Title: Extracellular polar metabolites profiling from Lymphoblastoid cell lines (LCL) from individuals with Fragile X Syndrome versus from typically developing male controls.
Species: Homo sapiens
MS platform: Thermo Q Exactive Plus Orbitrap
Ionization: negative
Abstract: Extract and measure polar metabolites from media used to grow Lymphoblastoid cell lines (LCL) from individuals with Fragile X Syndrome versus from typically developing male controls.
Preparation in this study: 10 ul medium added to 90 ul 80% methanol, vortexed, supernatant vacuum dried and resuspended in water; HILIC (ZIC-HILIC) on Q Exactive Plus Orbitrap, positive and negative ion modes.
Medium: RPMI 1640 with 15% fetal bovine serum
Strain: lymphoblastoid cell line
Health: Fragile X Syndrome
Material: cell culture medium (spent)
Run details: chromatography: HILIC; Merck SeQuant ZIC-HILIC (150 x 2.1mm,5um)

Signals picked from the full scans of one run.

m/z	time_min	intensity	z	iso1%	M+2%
92.928	2.95	5.4e4	-	-	-
220.065	2.97	9.8e4	-	-	-
263.029	2.97	6.3e4	-	-	-
117.020	3.00	3.0e5	-	-	-
255.100	3.00	1.6e5	-	-	-
241.120	3.00	8.8e4	-	-	-
215.068	3.00	8.6e4	-	-	-
220.083	3.00	8.0e4	-	-	-
109.003	3.00	7.5e4	-	-	-
221.068	3.00	7.2e4	-	-	-
199.098	3.00	6.9e4	-	-	-
137.054	3.00	6.6e4	-	-	-
215.057	3.00	6.0e4	-	-	-
234.099	3.00	5.6e4	-	-	-
256.084	3.00	5.5e4	-	-	-
76.987	3.00	5.4e4	-	-	-
92.013	3.00	5.1e4	-	-	-
180.041	3.00	4.9e4	-	-	-
265.084	3.00	4.7e4	-	-	-
209.045	3.02	6.1e4	-	-	-
72.008	3.02	5.2e4	-	-	-
132.048	3.05	2.4e5	-	-	-
143.915	3.05	4.7e4	-	-	-
158.081	3.07	2.6e5	-	-	-
180.015	3.07	1.3e5	-	-	-
92.928	3.07	5.0e4	-	-	-
197.057	3.09	5.9e4	-	-	-
176.093	3.09	5.8e4	-	-	-
71.012	3.09	5.3e4	-	-	-
84.044	3.09	5.0e4	-	-	-
102.055	3.09	4.7e4	-	-	-
117.020	3.12	2.8e5	-	-	-
107.036	3.12	2.1e5	-	-	-
135.066	3.12	2.1e5	-	-	-
149.035	3.12	1.1e5	-	-	-
84.019	3.12	1.0e5	-	-	-
187.081	3.12	9.7e4	-	-	-
73.016	3.12	8.9e4	-	-	-
141.029	3.12	8.3e4	-	-	-
153.066	3.12	7.8e4	-	-	-
164.065	3.12	7.5e4	-	-	-
112.014	3.12	7.5e4	-	-	-
194.056	3.12	7.5e4	-	-	-
121.003	3.12	7.2e4	-	-	-
72.992	3.12	7.1e4	-	-	-
170.071	3.12	7.1e4	-	-	-
164.057	3.12	6.7e4	-	-	-
155.045	3.12	6.6e4	-	-	-
139.061	3.12	6.3e4	-	-	-
107.060	3.12	6.2e4	-	-	-
215.057	3.12	5.7e4	-	-	-
154.025	3.12	5.2e4	-	-	-
113.023	3.12	5.1e4	-	-	-
168.040	3.12	4.9e4	-	-	-
175.098	3.12	4.7e4	-	-	-
277.976	3.14	1.0e5	-	-	-
195.067	3.14	7.3e4	-	-	-
116.070	3.14	6.8e4	-	-	-
134.060	3.17	3.3e5	-	-	-
438.027	3.17	1.4e5	1	30	-
144.044	3.17	8.4e4	-	-	-
190.054	3.17	7.9e4	-	-	-
220.083	3.17	6.2e4	-	-	-
180.041	3.17	5.7e4	-	-	-
188.082	3.17	5.2e4	-	-	-
135.044	3.17	5.1e4	-	-	-
452.974	3.19	5.3e4	-	-	-
79.955	3.19	4.8e4	-	-	-
135.011	3.22	2.9e5	-	-	-
188.035	3.22	1.4e5	-	-	-
198.513	3.22	1.2e5	-	-	-
415.023	3.22	8.2e4	-	-	-
219.175	3.22	5.0e4	-	-	-
352.041	3.22	3.3e5	-	-	-
375.031	3.24	2.7e5	1	24	5
729.088	3.24	2.5e5	1	44	-
242.013	3.24	8.3e4	-	-	-
356.048	3.26	1.2e5	1	11	-
161.913	3.26	8.5e4	-	-	-
398.034	3.29	1.7e5	-	-	-
80.010	3.29	6.2e4	-	-	-
257.078	3.31	7.5e4	-	-	-
138.019	3.31	5.9e4	-	-	-
82.953	3.31	5.7e4	-	-	-
72.992	3.31	5.1e4	-	-	-
163.050	3.31	4.8e4	-	-	-
174.022	3.34	1.4e5	-	-	-
187.073	3.34	1.1e5	-	-	-
197.057	3.34	8.1e4	-	-	-
174.041	3.34	7.6e4	-	-	-
207.088	3.34	7.4e4	-	-	-
122.024	3.34	7.0e4	-	-	-
170.071	3.34	6.9e4	-	-	-
188.082	3.34	6.9e4	-	-	-
107.060	3.34	6.8e4	-	-	-
215.057	3.34	6.1e4	-	-	-
231.088	3.34	5.7e4	-	-	-
216.052	3.34	5.3e4	-	-	-
109.003	3.34	5.3e4	-	-	-
119.048	3.34	5.2e4	-	-	-
